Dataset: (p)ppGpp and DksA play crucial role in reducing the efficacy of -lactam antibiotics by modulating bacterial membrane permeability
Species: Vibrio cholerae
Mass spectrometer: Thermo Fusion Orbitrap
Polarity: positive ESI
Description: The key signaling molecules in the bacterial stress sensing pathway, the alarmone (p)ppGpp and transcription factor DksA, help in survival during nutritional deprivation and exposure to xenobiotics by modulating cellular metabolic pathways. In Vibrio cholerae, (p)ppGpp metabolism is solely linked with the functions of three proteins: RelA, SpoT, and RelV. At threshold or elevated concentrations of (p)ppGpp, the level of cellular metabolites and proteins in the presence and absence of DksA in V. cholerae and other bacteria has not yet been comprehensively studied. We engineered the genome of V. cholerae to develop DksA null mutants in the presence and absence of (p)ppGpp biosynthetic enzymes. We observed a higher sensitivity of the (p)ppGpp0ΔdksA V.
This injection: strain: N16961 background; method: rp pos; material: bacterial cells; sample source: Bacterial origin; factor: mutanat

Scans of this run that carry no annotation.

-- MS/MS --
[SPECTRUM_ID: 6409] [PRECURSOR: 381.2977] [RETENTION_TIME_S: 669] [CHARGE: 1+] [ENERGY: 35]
         m/z    Abundance
    381.2991         1000

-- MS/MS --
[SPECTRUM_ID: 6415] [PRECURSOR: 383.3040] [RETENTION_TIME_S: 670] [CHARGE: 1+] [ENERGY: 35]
         m/z    Abundance
     55.9823           23
     57.0701           27
     67.0546           29
     78.9954           23
     79.8752           24
     81.0702           25
    103.8972           25
    164.9496           24
    383.3053         1000

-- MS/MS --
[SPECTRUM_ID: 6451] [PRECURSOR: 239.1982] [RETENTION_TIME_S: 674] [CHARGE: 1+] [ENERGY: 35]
         m/z    Abundance
     71.0293          143
     83.0859          131
    131.1554          127
    136.8571          136
    239.1986         1000

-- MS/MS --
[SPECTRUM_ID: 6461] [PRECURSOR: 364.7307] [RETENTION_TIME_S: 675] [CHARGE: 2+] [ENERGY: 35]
         m/z    Abundance
    136.9317          509
    154.9422          430
    172.9528          191
    192.9580          198
    210.9686          353
    431.1885          249
    447.1838          158
    449.1993         1000
    450.2028          212
    685.4145          394

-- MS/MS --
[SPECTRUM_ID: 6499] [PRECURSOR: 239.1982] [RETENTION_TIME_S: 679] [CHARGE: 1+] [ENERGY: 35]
         m/z    Abundance
     67.0543          146
    106.0408          128
    191.2138          159
    224.1577          139
    239.1989         1000

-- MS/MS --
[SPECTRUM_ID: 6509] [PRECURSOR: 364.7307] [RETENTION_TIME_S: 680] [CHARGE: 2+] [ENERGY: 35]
         m/z    Abundance
    136.9317          553
    154.9423          458
    172.9528          194
    192.9580          218
    210.9686          385
    431.1886          323
    449.1992         1000
    450.2025          224
    685.4146          376
    686.4177          166

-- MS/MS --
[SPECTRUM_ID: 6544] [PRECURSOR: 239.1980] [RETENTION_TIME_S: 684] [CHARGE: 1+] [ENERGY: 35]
         m/z    Abundance
     51.9653          167
     66.9720          153
     72.9633          156
     89.0601          162
    120.1543          203
    180.9909          193
    189.9954          186
    218.8585          167
    239.1992         1000

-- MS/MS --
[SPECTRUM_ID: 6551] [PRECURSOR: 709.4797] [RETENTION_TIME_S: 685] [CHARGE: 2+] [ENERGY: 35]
         m/z    Abundance
     81.0704           92
    290.9354          155
    449.1992          161
    529.1656          121
    549.4898         1000
    550.4927          216
    570.1929          114
    572.2081          205
    709.4863          173
    869.4778           96

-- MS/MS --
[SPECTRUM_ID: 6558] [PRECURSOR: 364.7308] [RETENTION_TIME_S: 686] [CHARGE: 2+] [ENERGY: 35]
         m/z    Abundance
    136.9316          500
    154.9423          472
    172.9528          182
    192.9580          207
    210.9686          377
    431.1886          304
    449.1992         1000
    450.2027          185
    685.4144          403
    686.4182          174

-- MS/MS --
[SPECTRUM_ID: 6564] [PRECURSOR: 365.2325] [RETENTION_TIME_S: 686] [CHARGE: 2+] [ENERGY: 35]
         m/z    Abundance
    136.9316          522
    154.9422          444
    172.9528          200
    192.9580          201
    210.9686          383
    228.9792          145
    431.1884          308
    449.1991         1000
    450.2026          206
    685.4142          354

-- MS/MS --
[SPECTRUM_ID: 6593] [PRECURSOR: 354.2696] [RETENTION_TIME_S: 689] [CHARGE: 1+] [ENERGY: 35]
         m/z    Abundance
     51.9118           14
     58.0654           12
     61.0844           13
    197.2264           17
    268.8710           12
    291.9364           14
    326.0187           13
    354.2708         1000

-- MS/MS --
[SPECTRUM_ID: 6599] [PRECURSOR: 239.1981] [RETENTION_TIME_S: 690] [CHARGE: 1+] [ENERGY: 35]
         m/z    Abundance
     57.0701          250
     71.0858          170
     81.0702          163
     95.0858          147
    117.0844          143
    124.0263          172
    141.9006          144
    171.1606          141
    225.9731          132
    239.1990         1000

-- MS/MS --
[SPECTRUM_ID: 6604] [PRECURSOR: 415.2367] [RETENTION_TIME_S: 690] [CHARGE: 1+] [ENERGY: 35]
         m/z    Abundance
     56.9652           89
    295.1955          463
    313.2063         1000
    327.2212           75
    331.2167          156
    369.2327          156
    415.2384          188

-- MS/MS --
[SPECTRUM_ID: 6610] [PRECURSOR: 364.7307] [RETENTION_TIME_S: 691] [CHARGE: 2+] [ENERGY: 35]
         m/z    Abundance
    136.9317          538
    154.9423          464
    172.9529          211
    192.9581          239
    210.9687          411
    431.1887          366
    447.1836          152
    449.1993         1000
    450.2029          223
    685.4147          399

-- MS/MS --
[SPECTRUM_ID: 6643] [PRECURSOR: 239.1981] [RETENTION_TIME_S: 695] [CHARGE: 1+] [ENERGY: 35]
         m/z    Abundance
     87.9281           82
     91.0546           92
     95.0857           88
    123.9526           77
    157.8547           87
    190.0051           82
    239.1989         1000

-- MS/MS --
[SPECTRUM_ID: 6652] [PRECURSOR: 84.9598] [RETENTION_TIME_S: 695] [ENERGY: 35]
         m/z    Abundance
     50.7783          826
     57.4941          900
     63.3789          820
     66.7522          859
     70.2414          855
     74.3423          905
     76.4076          866
     76.7324         1000
     81.3010          777
     82.3857          888

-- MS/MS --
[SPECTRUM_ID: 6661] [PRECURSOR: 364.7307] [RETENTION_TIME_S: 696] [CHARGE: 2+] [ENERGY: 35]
         m/z    Abundance
    136.9316          539
    154.9422          413
    172.9528          218
    192.9579          217
    210.9685          381
    431.1888          296
    447.1836          149
    449.1992         1000
    450.2020          189
    685.4136          373

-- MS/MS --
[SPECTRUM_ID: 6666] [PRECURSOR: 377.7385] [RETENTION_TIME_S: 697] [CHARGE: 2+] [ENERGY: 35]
         m/z    Abundance
    136.9317          279
    154.9423          207
    192.9580          168
    210.9687          223
    321.2113          117
    447.1841          147
    457.2043          581
    458.2081          127
    475.2152         1000
    476.2187          234

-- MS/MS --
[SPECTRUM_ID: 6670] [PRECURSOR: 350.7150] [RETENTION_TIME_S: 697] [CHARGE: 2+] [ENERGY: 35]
         m/z    Abundance
     57.0703          472
    112.0286          303
    131.0021          282
    136.9318          392
    154.9423          286
    231.1439          312
    313.2060          361
    315.2815         1000
    319.1432          309
    449.1987          375

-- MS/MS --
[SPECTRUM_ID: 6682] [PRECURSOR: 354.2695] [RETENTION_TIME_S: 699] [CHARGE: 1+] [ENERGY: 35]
         m/z    Abundance
    353.2676          137
    354.2711         1000

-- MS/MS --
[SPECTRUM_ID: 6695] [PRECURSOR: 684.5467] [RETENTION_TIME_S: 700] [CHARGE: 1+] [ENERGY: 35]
         m/z    Abundance
    353.2678         1000
    354.2712          819

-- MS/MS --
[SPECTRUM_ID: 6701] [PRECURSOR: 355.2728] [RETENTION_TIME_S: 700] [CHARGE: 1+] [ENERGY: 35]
         m/z    Abundance
     74.0967            6
     98.9845            6
    355.2735         1000

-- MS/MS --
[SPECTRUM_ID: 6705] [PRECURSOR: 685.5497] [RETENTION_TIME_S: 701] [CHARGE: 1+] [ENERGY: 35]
         m/z    Abundance
    353.2676          722
    354.2711         1000
    355.2737          542

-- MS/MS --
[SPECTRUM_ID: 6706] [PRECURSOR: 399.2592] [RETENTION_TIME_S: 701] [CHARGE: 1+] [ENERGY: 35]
         m/z    Abundance
    133.0351          261
    143.0195           59
    161.0301         1000
    381.2504           43
    399.2606          435

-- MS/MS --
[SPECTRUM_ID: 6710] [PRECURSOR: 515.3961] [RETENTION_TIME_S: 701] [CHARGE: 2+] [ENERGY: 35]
         m/z    Abundance
    112.0287          103
    131.0022           57
    223.0498           71
    231.1440          184
    295.1956           86
    313.2064           96
    350.2594         1000
    350.7611          311
    387.2434          101

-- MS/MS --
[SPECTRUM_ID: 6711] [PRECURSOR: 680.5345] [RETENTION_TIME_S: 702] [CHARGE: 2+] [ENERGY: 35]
         m/z    Abundance
    112.0287           70
    223.0499           55
    231.1440          146
    295.1957           67
    313.2065           62
    350.2595         1000
    350.7611          255
    387.2435           77
    515.3986          130
    515.8999           54

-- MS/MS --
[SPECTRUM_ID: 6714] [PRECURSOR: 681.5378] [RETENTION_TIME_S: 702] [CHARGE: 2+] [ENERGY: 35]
         m/z    Abundance
    112.0287          115
    231.1439          181
    231.6456           95
    295.1956           93
    313.2063          101
    350.2594          905
    350.7611         1000
    351.2623          343
    387.2434           97
    515.8998          132

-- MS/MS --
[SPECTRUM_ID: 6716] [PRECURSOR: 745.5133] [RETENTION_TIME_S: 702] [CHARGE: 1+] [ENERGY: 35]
         m/z    Abundance
    295.1956          626
    313.2063         1000
    327.2219           72
    331.2167          116
    369.2326          160
    387.2432          147
    415.2384          642
    604.5405           70
    607.4631           89
    625.4742           83

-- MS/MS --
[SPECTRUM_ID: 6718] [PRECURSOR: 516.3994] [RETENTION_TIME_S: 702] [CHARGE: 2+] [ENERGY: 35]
         m/z    Abundance
    112.0286          156
    223.0497          118
    231.1438          225
    231.6454          125
    295.1955          112
    313.2062          152
    350.2592          756
    350.7609         1000
    351.2622          406
    387.2432          125

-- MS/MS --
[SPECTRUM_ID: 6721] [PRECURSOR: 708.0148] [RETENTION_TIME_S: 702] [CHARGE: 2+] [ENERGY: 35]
         m/z    Abundance
    377.7397          130
    429.1730          102
    447.1835          112
    457.2042          459
    475.2150          735
    510.2522          154
    542.8789         1000
    543.3806          433
    575.5054          105
    711.4295          103

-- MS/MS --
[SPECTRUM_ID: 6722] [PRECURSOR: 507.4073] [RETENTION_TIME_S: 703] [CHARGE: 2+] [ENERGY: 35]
         m/z    Abundance
     71.0859           81
     95.0859           72
    104.0397           57
    207.0720          141
    223.1548          139
    313.2749           75
    342.2703         1000
    342.7715          407
    371.2655          561
    372.2679          121

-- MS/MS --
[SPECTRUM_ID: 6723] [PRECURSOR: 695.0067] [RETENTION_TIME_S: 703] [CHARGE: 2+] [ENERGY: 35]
         m/z    Abundance
    313.2748          227
    431.1883          181
    447.1830           98
    449.1991          472
    510.2520          162
    529.8711         1000
    530.3726          405
    549.4902          110
    685.4138          157
    761.4668          197

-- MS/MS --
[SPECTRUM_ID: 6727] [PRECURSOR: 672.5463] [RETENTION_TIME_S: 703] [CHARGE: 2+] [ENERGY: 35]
         m/z    Abundance
     71.0859           56
     95.0860           53
    207.0721          105
    223.1549          144
    313.2747           56
    342.2703         1000
    342.7716          333
    371.2655          461
    372.2680           90
    507.4096           76

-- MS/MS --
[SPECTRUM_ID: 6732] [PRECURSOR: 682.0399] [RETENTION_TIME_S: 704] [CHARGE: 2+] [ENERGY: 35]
         m/z    Abundance
    112.0286          119
    231.1438          132
    231.6455          118
    313.2061          102
    350.2591          559
    350.7609         1000
    351.2622          680
    351.7632          160
    352.2551          114
    516.4008          143

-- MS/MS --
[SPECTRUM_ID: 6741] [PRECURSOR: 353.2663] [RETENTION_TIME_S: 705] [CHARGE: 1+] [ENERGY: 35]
         m/z    Abundance
    353.2676         1000

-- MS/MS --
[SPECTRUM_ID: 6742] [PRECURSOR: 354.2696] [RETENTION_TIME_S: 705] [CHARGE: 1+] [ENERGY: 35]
         m/z    Abundance
    353.2675          145
    354.2711         1000

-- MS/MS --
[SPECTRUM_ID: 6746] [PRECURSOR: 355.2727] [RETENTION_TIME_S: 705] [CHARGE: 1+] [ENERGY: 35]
         m/z    Abundance
     61.9331            9
    201.1475           11
    245.8260           11
    294.9240            9
    295.2126           11
    301.0223            9
    309.1516           10
    355.2733         1000

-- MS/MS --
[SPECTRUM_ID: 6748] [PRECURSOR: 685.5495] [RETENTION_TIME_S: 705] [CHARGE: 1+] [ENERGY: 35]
         m/z    Abundance
    353.2674          694
    354.2708         1000
    355.2735          517

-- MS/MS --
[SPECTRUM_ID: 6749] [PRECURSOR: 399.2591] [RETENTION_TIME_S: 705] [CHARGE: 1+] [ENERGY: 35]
         m/z    Abundance
    133.0351          251
    143.0193           51
    161.0300         1000
    333.2492           40
    399.2606          429

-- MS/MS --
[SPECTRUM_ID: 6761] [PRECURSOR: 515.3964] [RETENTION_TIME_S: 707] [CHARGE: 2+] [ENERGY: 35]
         m/z    Abundance
     55.0182          105
     89.0060          141
    112.0285          119
    115.0217          182
    143.0166          625
    231.1437          187
    313.2060          125
    329.2156          191
    350.2589         1000
    350.7610          314

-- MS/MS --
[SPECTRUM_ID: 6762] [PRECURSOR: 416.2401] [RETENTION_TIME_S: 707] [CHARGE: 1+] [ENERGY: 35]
         m/z    Abundance
     56.9652          164
    295.1953          308
    296.1989          528
    313.2061          652
    314.2095         1000
    328.2253           96
    331.2160           97
    332.2205          154
    370.2364          244
    416.2417          261

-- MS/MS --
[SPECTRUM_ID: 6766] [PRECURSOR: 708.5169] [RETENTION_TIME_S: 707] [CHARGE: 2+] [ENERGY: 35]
         m/z    Abundance
    447.1833          135
    457.2047          451
    475.2154          828
    476.2175          225
    510.2527          182
    542.8797          600
    543.3804         1000
    543.8848          255
    575.5051          239
    787.4827          144

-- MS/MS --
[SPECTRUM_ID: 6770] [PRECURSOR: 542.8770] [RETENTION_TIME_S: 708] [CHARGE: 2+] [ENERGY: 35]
         m/z    Abundance
    377.7394          261
    447.1829          133
    457.2042          569
    475.2149         1000
    476.2180          135
    510.2524          192
    542.8790          256
    575.5058          159
    711.4299          255
    787.4839          145

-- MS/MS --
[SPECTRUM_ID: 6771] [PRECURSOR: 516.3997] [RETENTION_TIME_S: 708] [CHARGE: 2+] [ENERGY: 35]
         m/z    Abundance
     55.0181          231
     89.0058          364
    115.0214          361
    143.0166         1000
    173.5292          140
    173.5341          291
    329.2171          217
    330.2192          135
    350.2592          248
    350.7613          391

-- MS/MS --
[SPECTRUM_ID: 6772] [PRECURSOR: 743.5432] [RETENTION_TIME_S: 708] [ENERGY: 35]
         m/z    Abundance
     81.0703           48
     95.0860           50
    195.0035         1000
    413.2679          226
    549.4898          105
    571.4717           70

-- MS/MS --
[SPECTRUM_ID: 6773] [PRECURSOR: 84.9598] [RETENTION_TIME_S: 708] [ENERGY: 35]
         m/z    Abundance
     52.0740          540
     52.2655          460
     52.8795          535
     54.1002          520
     54.1414          448
     55.2732          510
     56.9651         1000
     57.2225          460
     59.5742          494
     68.6107          480

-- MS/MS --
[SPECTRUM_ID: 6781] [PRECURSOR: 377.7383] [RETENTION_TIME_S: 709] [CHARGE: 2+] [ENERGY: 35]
         m/z    Abundance
    136.9316          270
    154.9422          224
    192.9579          144
    210.9687          226
    321.2113          118
    447.1838          109
    457.2043          565
    458.2079          122
    475.2150         1000
    476.2184          226

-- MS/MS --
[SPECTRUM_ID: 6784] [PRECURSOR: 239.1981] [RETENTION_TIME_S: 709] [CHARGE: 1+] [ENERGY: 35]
         m/z    Abundance
     54.9487           53
     57.0701          107
     81.0702           83
     95.0857          100
    109.1016           77
    116.9564           59
    197.8976           74
    239.1991         1000

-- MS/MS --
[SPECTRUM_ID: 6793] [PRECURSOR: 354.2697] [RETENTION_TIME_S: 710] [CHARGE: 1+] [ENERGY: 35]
         m/z    Abundance
     56.0103           32
    100.8752           39
    153.0640           32
    222.8391           35
    354.2708         1000

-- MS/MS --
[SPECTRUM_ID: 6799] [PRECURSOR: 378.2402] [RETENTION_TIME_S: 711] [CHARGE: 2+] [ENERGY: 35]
         m/z    Abundance
    136.9316          361
    154.9422          269
    192.9579          155
    210.9685          302
    321.2112          131
    447.1830          112
    457.2041          569
    458.2076          128
    475.2148         1000
    476.2181          229

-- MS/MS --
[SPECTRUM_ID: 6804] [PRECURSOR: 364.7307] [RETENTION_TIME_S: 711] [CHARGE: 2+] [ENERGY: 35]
         m/z    Abundance
    136.9316          465
    154.9422          382
    172.9526          204
    192.9578          218
    210.9686          415
    431.1885          308
    447.1815          194
    449.1989         1000
    685.4150          354
    686.4186          162

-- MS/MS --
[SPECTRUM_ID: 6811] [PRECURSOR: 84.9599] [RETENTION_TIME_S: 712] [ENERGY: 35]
         m/z    Abundance
     51.0779          352
     53.3058          355
     53.8899          436
     56.9650         1000
     57.4630          342
     66.4933          344
     70.7945          349
     72.7004          347
     84.9602          411

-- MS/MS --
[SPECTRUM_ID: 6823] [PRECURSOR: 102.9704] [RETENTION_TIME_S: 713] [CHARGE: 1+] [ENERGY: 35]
         m/z    Abundance
     50.4057          849
     53.5417         1000
     56.5314          834
     59.7915          784
     61.0289          760
     65.6197          929
     76.8876          836
     98.8083          900

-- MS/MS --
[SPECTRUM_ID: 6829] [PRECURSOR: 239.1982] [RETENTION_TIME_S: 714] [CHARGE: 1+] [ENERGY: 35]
         m/z    Abundance
     81.0703           65
     97.0838           58
    195.1552           61
    239.1988         1000

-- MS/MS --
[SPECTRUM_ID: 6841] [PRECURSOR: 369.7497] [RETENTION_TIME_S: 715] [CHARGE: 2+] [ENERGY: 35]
         m/z    Abundance
     57.0701          497
    149.9964          479
    150.0063          501
    156.9751          514
    173.5468          794
    182.0067          891
    200.0172          449
    459.2358          683
    695.4505         1000
    696.4537          423

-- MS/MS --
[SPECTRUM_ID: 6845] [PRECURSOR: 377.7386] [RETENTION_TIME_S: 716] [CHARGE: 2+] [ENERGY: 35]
         m/z    Abundance
    136.9316          311
    154.9423          253
    192.9579          146
    210.9686          264
    321.2113          139
    447.1837          121
    457.2042          594
    458.2076          119
    475.2149         1000
    476.2180          255

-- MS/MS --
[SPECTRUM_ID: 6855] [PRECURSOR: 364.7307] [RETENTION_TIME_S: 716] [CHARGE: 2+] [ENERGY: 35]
         m/z    Abundance
    136.9316          547
    154.9423          456
    172.9526          171
    192.9579          258
    210.9689          364
    431.1895          242
    447.1841          169
    449.1996         1000
    450.2021          201
    685.4171          366

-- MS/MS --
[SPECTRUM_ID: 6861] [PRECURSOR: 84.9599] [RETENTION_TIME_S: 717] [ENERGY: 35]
         m/z    Abundance
     56.0204          331
     56.9650         1000
     58.0693          303
     59.9909          321

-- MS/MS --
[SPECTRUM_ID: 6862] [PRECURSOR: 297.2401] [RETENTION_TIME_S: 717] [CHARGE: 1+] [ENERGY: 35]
         m/z    Abundance
     69.0700            8
     72.8801            7
     80.1120            8
     84.9600           19
     97.1229            7
    181.1446            8
    201.0346           10
    297.2411         1000

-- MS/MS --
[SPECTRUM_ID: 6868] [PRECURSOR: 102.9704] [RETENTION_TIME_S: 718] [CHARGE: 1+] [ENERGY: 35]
         m/z    Abundance
     51.6537          807
     53.3695          879
     53.5024          842
     54.0621          895
     56.3761         1000
     73.1517          897
     82.2617          896
     84.5687          953
     86.5139          977
     98.2874          954
